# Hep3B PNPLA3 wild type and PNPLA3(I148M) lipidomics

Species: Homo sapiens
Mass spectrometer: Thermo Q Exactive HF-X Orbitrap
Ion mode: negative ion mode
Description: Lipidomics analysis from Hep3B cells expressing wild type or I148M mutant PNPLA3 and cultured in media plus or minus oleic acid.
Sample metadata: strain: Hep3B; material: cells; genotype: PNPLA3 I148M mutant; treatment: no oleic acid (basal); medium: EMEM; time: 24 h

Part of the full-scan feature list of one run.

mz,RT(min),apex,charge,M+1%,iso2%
321.210,2.62,1.1e5,-,-,-
447.275,2.62,6.4e4,-,-,-
980.670,2.62,5.4e4,-,-,-
515.262,2.64,1.3e5,-,-,-
441.247,2.64,7.8e4,-,-,-
376.068,2.64,5.1e4,-,-,-
256.955,2.64,4.3e4,-,-,-
599.218,2.66,4.3e4,-,-,-
1068.720,2.66,4.1e4,-,-,-
373.260,2.66,3.6e4,-,-,-
249.963,2.68,1.3e5,-,-,-
275.076,2.68,9.1e4,-,-,-
573.143,2.68,3.8e4,-,-,-
227.092,2.68,3.7e4,-,-,-
212.979,2.70,3.3e5,-,-,-
232.986,2.70,2.5e5,-,-,-
634.334,2.70,7.0e4,-,-,-
703.348,2.70,4.8e4,-,-,-
291.033,2.70,3.7e4,-,-,-
214.457,2.71,7.8e4,-,-,-
512.363,2.71,6.5e4,-,-,-
506.325,2.73,3.1e5,1,26,-
641.377,2.73,2.4e5,1,35,-
299.919,2.73,2.0e5,-,-,-
1101.781,2.73,5.0e4,-,-,-
709.365,2.73,4.6e4,-,-,-
407.169,2.73,4.6e4,-,-,-
230.986,2.73,3.6e4,-,-,-
302.830,2.73,3.6e4,-,-,-
288.293,2.74,6.0e4,-,-,-
638.367,2.74,4.9e4,-,-,-
281.249,2.74,4.6e4,-,-,-
537.328,2.74,4.0e4,-,-,-
227.981,2.74,3.9e4,-,-,-
484.331,2.76,3.7e5,-,-,-
553.325,2.76,1.0e5,1,35,-
387.103,2.76,4.6e4,-,-,-
271.016,2.77,2.3e5,-,-,-
550.315,2.77,3.7e4,-,-,-
546.281,2.79,7.6e4,1,33,-
491.262,2.80,1.6e5,1,31,-
599.320,2.82,3.9e4,-,-,-
423.275,2.83,6.2e4,1,25,-
301.217,2.93,4.1e4,-,-,-
339.233,2.97,7.1e4,1,24,-
524.336,3.03,1.2e5,1,27,-
436.283,3.08,1.1e5,1,24,-
599.320,3.10,3.5e5,1,30,8
511.304,3.13,8.7e4,1,28,-
526.352,3.16,1.0e5,1,26,-
438.299,3.18,3.8e4,1,29,-
494.325,3.19,4.9e4,1,23,-
222.878,3.19,3.9e4,-,-,-
365.237,3.21,3.6e4,-,-,-
271.228,3.23,1.4e5,1,17,-
466.294,3.24,3.1e5,1,26,5
664.420,3.31,3.8e4,1,47,-
552.367,3.31,3.7e4,1,32,-
580.362,3.34,5.1e4,1,28,-
492.310,3.37,5.2e4,1,27,-
511.304,3.41,1.0e5,1,33,-
599.218,3.42,3.9e4,1,48,26
327.233,3.45,2.1e5,1,25,-
297.243,3.47,5.1e4,1,23,-
555.155,3.58,5.8e4,1,33,16
253.217,3.65,5.6e4,1,16,-
368.962,3.65,5.4e4,-,-,-
303.233,3.76,1.3e5,1,21,-
443.263,3.81,5.0e4,-,-,-
694.430,3.82,1.9e5,1,39,-
720.446,3.91,5.3e4,-,-,-
299.919,3.93,1.1e5,-,-,-
555.155,3.93,6.7e4,1,45,-
568.618,3.93,3.6e4,-,-,-
840.312,3.94,5.0e4,-,-,-
1092.729,3.94,3.8e4,-,-,-
214.462,3.96,6.5e4,-,-,-
698.320,3.96,6.2e4,-,-,-
704.337,3.98,9.9e4,-,-,-
568.608,3.98,5.8e4,-,-,-
568.104,3.98,4.3e4,-,-,-
340.203,3.98,4.1e4,-,-,-
594.342,3.98,3.7e4,-,-,-
636.349,3.99,2.4e5,-,-,-
348.954,3.99,6.1e4,-,-,-
568.117,3.99,4.9e4,-,-,-
772.324,3.99,4.9e4,-,-,-
407.168,3.99,4.7e4,-,-,-
401.291,4.00,1.1e5,-,-,-
344.979,4.00,4.8e4,-,-,-
329.248,4.00,3.7e4,-,-,-
455.282,4.00,3.7e4,-,-,-
212.979,4.02,3.2e5,-,-,-
548.297,4.02,2.6e5,1,28,-
469.278,4.02,2.3e5,1,23,-
283.264,4.02,9.9e4,1,27,-
1003.673,4.02,7.6e4,1,74,-
610.267,4.02,6.9e4,-,-,-
207.088,4.02,5.4e4,-,-,-
264.934,4.02,5.1e4,-,-,-
473.282,4.02,4.8e4,-,-,-
752.258,4.02,3.6e4,-,-,-
705.340,4.02,3.6e4,-,-,-
232.986,4.04,3.1e5,-,-,-
384.935,4.04,2.1e5,-,-,-
214.459,4.04,8.2e4,-,-,-
637.353,4.04,7.6e4,-,-,-
616.284,4.04,7.4e4,-,-,-
961.626,4.04,5.6e4,-,-,-
684.271,4.04,5.0e4,-,-,-
279.233,4.04,4.9e4,-,-,-
430.069,4.04,4.2e4,-,-,-
203.060,4.04,4.0e4,-,-,-
678.255,4.04,3.9e4,-,-,-
391.262,4.04,3.9e4,-,-,-
480.511,4.04,3.7e4,-,-,-
280.983,4.04,3.6e4,-,-,-
594.378,4.05,2.9e5,1,38,-
271.016,4.07,2.0e5,-,-,-
506.325,4.13,2.9e5,1,30,-
578.346,4.29,3.8e4,-,-,-
552.367,4.69,5.5e4,1,44,-
464.314,4.77,2.5e5,1,23,-
466.331,4.89,4.8e4,1,25,-
299.259,4.92,7.7e4,1,19,-
554.383,4.92,5.8e4,1,29,-
582.378,4.93,1.2e5,1,34,9
494.325,4.98,6.3e4,1,29,-
635.416,5.14,7.8e4,1,44,-
400.156,5.22,5.4e4,1,32,-
481.332,5.25,7.6e4,-,-,-
743.595,5.25,7.1e4,-,-,-
300.975,5.25,6.1e4,-,-,-
725.642,5.26,3.5e5,1,46,13
255.233,5.26,2.2e5,1,20,-
316.948,5.26,1.5e5,-,-,-
293.176,5.26,1.3e5,1,25,-
355.158,5.26,1.2e5,1,26,-
473.283,5.26,9.9e4,1,42,-
378.918,5.26,9.8e4,-,-,-
368.961,5.26,9.2e4,-,-,-
446.906,5.26,8.2e4,-,-,-
452.923,5.26,6.7e4,-,-,-
371.153,5.26,6.5e4,-,-,-
582.880,5.26,6.3e4,-,-,-
576.863,5.26,4.4e4,-,-,-
239.092,5.26,4.2e4,-,-,-
407.169,5.26,4.0e4,-,-,-
520.910,5.28,8.0e4,-,-,-
344.979,5.28,5.4e4,-,-,-
311.223,5.28,3.6e4,-,-,-
249.964,5.30,1.9e5,-,-,-
735.582,5.31,1.8e5,1,59,-
348.954,5.34,5.1e4,-,-,-
760.586,5.39,4.9e4,1,51,-
794.632,5.40,3.7e5,1,28,6
232.986,5.40,2.4e5,-,-,-
508.876,5.40,5.1e4,-,-,-
748.620,5.40,3.8e4,-,-,-
381.174,5.42,1.5e5,1,30,-
310.931,5.42,8.7e4,-,-,-
812.585,5.42,8.7e4,-,-,-
327.254,5.42,7.8e4,1,23,-
426.172,5.42,7.3e4,-,-,-
715.613,5.42,6.6e4,1,55,36
385.939,5.42,4.7e4,-,-,-
221.154,5.42,4.4e4,-,-,-
227.982,5.42,4.3e4,-,-,-
372.901,5.42,4.0e4,-,-,-
650.869,5.42,3.8e4,-,-,-
742.632,5.43,1.9e5,1,43,21
839.619,5.43,1.2e5,1,59,18
264.934,5.43,9.6e4,-,-,-
737.580,5.43,7.5e4,1,47,-
207.088,5.43,6.5e4,-,-,-
758.588,5.43,4.8e4,1,73,-
250.965,5.43,4.0e4,-,-,-
637.432,5.43,3.9e4,-,-,-
791.613,5.43,3.8e4,-,-,-
744.599,5.43,3.5e4,-,-,-
397.169,5.45,7.3e4,1,36,-
357.280,5.45,7.2e4,-,-,-
294.950,5.45,5.5e4,-,-,-
214.460,5.45,5.1e4,-,-,-
440.889,5.45,4.8e4,-,-,-
829.593,5.45,4.3e4,1,61,-
811.582,5.47,1.4e5,-,-,-
514.893,5.47,7.4e4,-,-,-
304.914,5.47,5.7e4,-,-,-
210.969,5.91,4.9e4,-,-,-
533.292,5.91,4.1e4,1,32,-
622.409,5.96,4.1e4,1,32,-
596.393,6.04,1.7e5,1,33,-
534.356,6.04,1.1e5,1,30,-
508.341,6.07,2.7e5,1,28,8
314.112,6.10,7.0e4,-,-,-
760.586,6.17,5.1e4,1,43,-
742.632,6.19,1.3e5,1,51,-
811.582,6.19,8.3e4,-,-,-
859.587,6.20,2.0e5,1,68,25
214.459,6.20,3.6e4,-,-,-
446.376,6.23,7.4e4,1,33,-
793.629,6.25,3.4e5,1,51,14
715.613,6.25,6.8e4,1,44,38
812.586,6.25,4.1e4,-,-,-
839.619,6.26,5.5e4,1,69,-
467.214,6.29,7.3e4,1,31,-
581.207,6.29,4.9e4,1,43,-
407.247,6.40,4.2e4,1,34,-
747.617,6.50,1.5e5,-,-,-
737.580,6.53,8.2e4,-,-,-
743.595,6.54,7.9e4,-,-,-
760.586,6.56,5.3e4,-,-,-
727.648,6.59,4.5e4,-,-,-
214.461,6.64,3.6e4,-,-,-
327.290,6.80,5.6e4,1,35,-
494.362,6.86,1.1e5,1,26,-
582.414,6.88,7.7e4,1,35,-
839.487,6.99,1.5e5,1,57,17
773.642,7.03,4.6e4,-,-,-
758.588,7.05,4.2e4,1,59,-
738.583,7.08,3.9e4,-,-,-
735.582,7.09,2.2e5,1,50,-
742.632,7.09,1.8e5,1,46,-
815.487,7.09,1.7e5,1,44,-
383.190,7.09,8.3e4,-,-,-
362.942,7.09,3.6e4,-,-,-
1045.066,7.09,3.6e4,-,-,-
576.863,7.09,3.5e4,-,-,-
815.604,7.11,3.5e5,1,23,-
725.642,7.11,2.8e5,1,48,-
839.619,7.11,1.5e5,1,74,-
841.628,7.11,1.3e5,1,47,17
520.910,7.11,1.3e5,-,-,-
715.613,7.11,8.1e4,1,43,-
446.906,7.11,7.2e4,-,-,-
624.869,7.11,3.7e4,-,-,-
232.986,7.12,1.8e5,-,-,-
283.264,7.12,1.6e5,1,18,-
316.948,7.12,1.1e5,-,-,-
409.311,7.12,6.4e4,-,-,-
514.893,7.12,6.2e4,-,-,-
399.184,7.12,5.9e4,-,-,-
582.880,7.12,5.8e4,-,-,-
214.460,7.12,5.5e4,-,-,-
300.975,7.12,5.0e4,-,-,-
481.332,7.12,4.6e4,-,-,-
304.914,7.12,4.4e4,-,-,-
791.614,7.12,4.1e4,-,-,-
473.282,7.12,4.0e4,-,-,-
309.280,7.12,3.8e4,-,-,-
368.961,7.14,9.9e4,-,-,-
452.922,7.14,6.3e4,-,-,-
588.898,7.14,4.0e4,-,-,-
789.471,7.23,5.6e4,1,43,-
593.406,7.24,9.5e4,1,46,-
214.461,7.32,4.8e4,-,-,-
661.439,7.33,7.0e4,1,50,-
691.503,7.33,5.8e4,-,-,-
765.471,7.38,3.2e5,1,48,-
871.184,7.41,6.0e4,-,-,-
841.628,7.44,1.4e5,1,45,-
297.059,7.44,4.5e4,-,-,-
790.631,7.44,4.1e4,-,-,-
1069.465,7.46,7.7e4,1,76,-
407.169,7.46,4.7e4,-,-,-
773.642,7.46,4.4e4,-,-,-
302.831,7.46,4.1e4,-,-,-
242.994,7.46,4.0e4,-,-,-
933.490,7.47,3.1e5,1,51,17
811.582,7.47,1.8e5,1,65,-
1001.477,7.47,1.5e5,1,58,21
214.463,7.47,9.9e4,-,-,-
294.950,7.47,8.3e4,-,-,-
348.954,7.47,8.1e4,-,-,-
344.979,7.47,6.7e4,-,-,-
995.459,7.47,6.0e4,1,60,-
430.069,7.47,6.0e4,-,-,-
280.983,7.47,5.2e4,-,-,-
1137.449,7.47,5.0e4,-,-,-
1043.050,7.47,4.0e4,-,-,-
473.282,7.47,3.9e4,-,-,-
748.620,7.47,3.5e4,-,-,-
212.910,7.49,1.9e5,-,-,-
691.456,7.49,5.7e4,1,58,-
472.082,7.49,4.0e4,-,-,-
1131.432,7.49,3.8e4,-,-,-
650.440,7.55,9.2e4,1,41,-
401.083,7.55,4.5e4,-,-,-
506.361,7.56,5.3e4,-,-,-
562.388,7.58,3.2e5,1,30,-
717.519,7.59,1.6e5,1,48,12
859.475,7.59,5.4e4,1,65,-
1045.066,7.61,3.5e4,-,-,-
694.467,7.63,1.2e5,-,-,-
858.548,7.64,4.8e4,-,-,-
717.472,7.69,1.5e5,1,44,-
695.470,7.69,4.6e4,-,-,-
794.498,7.70,7.6e4,1,45,-
624.424,7.70,7.1e4,1,29,-
841.503,7.72,3.8e5,1,56,-
664.435,7.76,4.0e4,1,48,-
750.484,7.83,4.7e4,1,40,-
843.518,7.92,2.5e5,1,47,-
917.540,7.95,4.1e4,-,-,-
879.503,8.07,5.2e4,1,52,-
220.877,8.12,1.3e5,-,-,-
216.879,8.12,1.3e5,-,-,-
218.877,8.12,7.2e4,-,-,-
207.931,8.12,3.7e4,-,-,-
705.519,8.15,1.1e5,1,43,13
901.545,8.15,8.5e4,1,49,-
767.487,8.17,8.2e4,1,49,-
829.488,8.20,2.0e5,1,48,-
866.555,8.21,5.7e4,-,-,-
843.518,8.26,3.1e5,1,52,18
868.570,8.26,6.6e4,-,-,-
842.555,8.27,2.0e5,1,48,-
869.575,8.32,3.8e4,-,-,-
754.503,8.33,7.8e4,1,51,-
735.530,8.33,4.9e4,1,35,-
778.502,8.35,5.3e4,1,41,-
731.488,8.36,1.2e5,1,43,-
691.456,8.36,1.1e5,1,47,-
763.561,8.36,8.9e4,1,39,-
896.545,8.36,8.1e4,1,65,-
690.451,8.36,5.3e4,-,-,-
1082.648,8.38,7.2e4,1,46,-
791.488,8.38,7.0e4,1,44,-
228.905,8.39,3.1e5,-,-,-
721.486,8.39,6.7e4,-,-,-
844.566,8.39,5.9e4,1,36,-
1137.691,8.39,3.6e4,-,-,-
1269.732,8.41,1.1e5,1,69,34
708.484,8.41,5.1e4,1,54,-
229.906,8.41,3.6e4,-,-,-
731.534,8.44,8.3e4,-,-,-
780.519,8.45,7.4e4,1,48,-
769.504,8.47,3.3e5,1,52,16
804.519,8.47,4.6e4,-,-,-
520.377,8.48,2.5e5,1,34,-
864.501,8.50,7.9e4,1,56,17
1040.638,8.51,1.1e5,1,80,25
920.596,8.51,1.0e5,1,48,-
945.203,8.51,5.5e4,1,78,52
764.499,8.53,1.1e5,1,37,-
355.322,8.53,8.7e4,1,23,-
492.382,8.53,4.6e4,-,-,-
717.472,8.56,2.3e5,1,44,-
212.964,8.56,4.8e4,-,-,-
734.499,8.57,5.6e4,-,-,-
761.545,8.59,2.6e5,1,41,-
550.388,8.62,6.2e4,-,-,-
387.103,8.62,3.7e4,-,-,-
776.448,8.62,3.7e4,-,-,-
1370.778,8.63,8.9e4,1,86,48
522.393,8.65,8.5e4,1,34,-
250.964,8.65,5.4e4,-,-,-
329.033,8.66,1.8e5,-,-,-
718.574,8.66,1.6e5,1,61,-
236.930,8.66,7.8e4,-,-,-
221.878,8.66,7.4e4,-,-,-
891.521,8.66,6.4e4,-,-,-
869.534,8.68,3.2e5,1,53,17
693.471,8.68,2.2e5,1,43,12
872.545,8.68,1.4e5,1,45,-
901.545,8.68,9.2e4,1,52,-
297.243,8.68,4.9e4,-,-,-
774.520,8.68,3.5e4,-,-,-
204.940,8.69,4.3e4,-,-,-
594.435,8.71,5.5e4,-,-,-
264.934,8.72,9.5e4,-,-,-
929.477,8.72,8.1e4,-,-,-
997.464,8.72,5.0e4,-,-,-
823.487,8.72,4.0e4,-,-,-
212.999,8.72,3.8e4,-,-,-
302.832,8.72,3.7e4,-,-,-
861.490,8.74,2.1e5,1,53,-
666.450,8.74,1.6e5,1,35,-
769.612,8.74,4.8e4,-,-,-
286.027,8.74,3.8e4,-,-,-
890.517,8.75,9.9e4,-,-,-
893.519,8.75,6.0e4,-,-,-
227.982,8.75,5.3e4,-,-,-
802.464,8.77,1.7e5,1,54,-
610.445,8.77,1.7e5,1,41,-
691.555,8.77,7.9e4,1,47,-
816.565,8.77,7.6e4,-,-,-
784.493,8.78,1.0e5,-,-,-
870.452,8.78,8.8e4,-,-,-
840.621,8.78,6.9e4,-,-,-
859.587,8.80,3.7e5,1,59,-
474.286,8.80,5.2e4,-,-,-
304.914,8.80,5.0e4,-,-,-
269.212,8.80,4.4e4,-,-,-
214.466,8.81,1.4e5,-,-,-
684.460,8.81,7.3e4,-,-,-
530.310,8.81,6.8e4,-,-,-
203.060,8.81,6.0e4,-,-,-
359.071,8.81,4.9e4,-,-,-
